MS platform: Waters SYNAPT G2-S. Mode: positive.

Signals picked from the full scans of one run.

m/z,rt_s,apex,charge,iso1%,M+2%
377.194,371,1.7e3,-,-,-
121.065,371,1.5e3,-,-,-
107.049,371,1.4e3,-,-,-
153.069,371,1.4e3,-,-,-
197.133,371,1.2e3,-,-,-
199.112,371,1.1e3,-,-,-
371.205,371,8.0e2,-,-,-
233.153,375,2.2e3,-,-,-
219.138,375,2.1e3,-,-,-
379.212,375,1.2e3,-,-,-
320.258,375,1.2e3,-,-,-
362.197,375,8.9e2,-,-,-
397.255,378,2.1e3,-,-,-
293.173,378,2.1e3,-,-,-
396.240,378,1.9e3,-,-,-
171.117,378,1.7e3,-,-,-
155.086,378,1.6e3,-,-,-
143.086,378,1.6e3,-,-,-
251.181,378,1.5e3,-,-,-
338.269,378,1.4e3,-,-,-
351.177,378,1.2e3,-,-,-
215.143,378,1.0e3,-,-,-
433.146,378,1.0e3,-,-,-
137.060,383,2.5e3,-,-,-
241.196,383,2.2e3,-,-,-
129.069,383,2.1e3,-,-,-
177.128,383,2.1e3,-,-,-
281.136,383,1.9e3,-,-,-
195.138,383,1.8e3,-,-,-
213.164,383,1.7e3,-,-,-
325.199,383,1.7e3,-,-,-
161.059,383,1.4e3,-,-,-
137.096,383,1.4e3,-,-,-
259.132,383,1.2e3,-,-,-
401.214,387,2.8e3,-,-,-
395.240,387,2.5e3,-,-,-
207.102,387,2.4e3,-,-,-
175.112,387,2.1e3,-,-,-
339.178,387,1.9e3,-,-,-
451.158,387,1.8e3,-,-,-
433.183,387,1.1e3,-,-,-
189.127,387,1.1e3,-,-,-
577.335,392,2.9e3,-,-,-
173.096,392,2.6e3,-,-,-
337.163,392,2.5e3,-,-,-
363.178,392,2.5e3,-,-,-
305.174,392,2.3e3,-,-,-
291.196,392,2.3e3,-,-,-
232.997,392,2.3e3,-,-,-
135.081,392,2.3e3,-,-,-
427.193,392,2.2e3,-,-,-
229.159,392,2.0e3,-,-,-
177.164,392,2.0e3,-,-,-
163.112,392,2.0e3,-,-,-
303.158,392,1.8e3,-,-,-
351.213,392,1.8e3,-,-,-
425.215,392,1.6e3,-,-,-
441.173,392,1.6e3,-,-,-
307.190,392,1.2e3,-,-,-
261.148,395,2.5e3,-,-,-
353.230,395,2.4e3,-,-,-
551.243,395,2.4e3,-,-,-
372.275,395,2.1e3,-,-,-
149.133,395,2.0e3,-,-,-
249.148,395,1.9e3,-,-,-
157.101,395,1.9e3,-,-,-
141.070,395,1.7e3,-,-,-
165.070,395,1.5e3,-,-,-
183.117,395,1.4e3,-,-,-
557.291,395,1.3e3,-,-,-
554.292,395,1.1e3,-,-,-
243.138,395,9.5e2,-,-,-
553.260,400,2.8e3,-,-,-
382.259,400,2.3e3,-,-,-
231.174,400,2.2e3,-,-,-
173.133,400,1.8e3,-,-,-
185.133,400,1.7e3,-,-,-
589.298,400,1.5e3,-,-,-
191.143,400,1.5e3,-,-,-
333.206,400,1.1e3,-,-,-
259.169,400,8.2e2,-,-,-
423.197,400,7.3e2,-,-,-
263.163,404,2.8e3,-,-,-
109.102,404,2.6e3,-,-,-
235.169,404,2.1e3,-,-,-
275.201,404,2.1e3,-,-,-
207.138,404,1.9e3,-,-,-
407.205,404,1.8e3,-,-,-
261.184,404,1.4e3,-,-,-
130.050,407,2.8e3,-,-,-
151.076,407,2.1e3,-,-,-
371.258,407,1.9e3,-,-,-
323.146,407,1.9e3,-,-,-
469.203,407,1.7e3,-,-,-
319.153,407,1.7e3,-,-,-
454.213,407,1.6e3,-,-,-
275.163,407,1.6e3,-,-,-
277.179,407,1.3e3,-,-,-
165.128,407,1.2e3,-,-,-
301.141,407,1.2e3,-,-,-
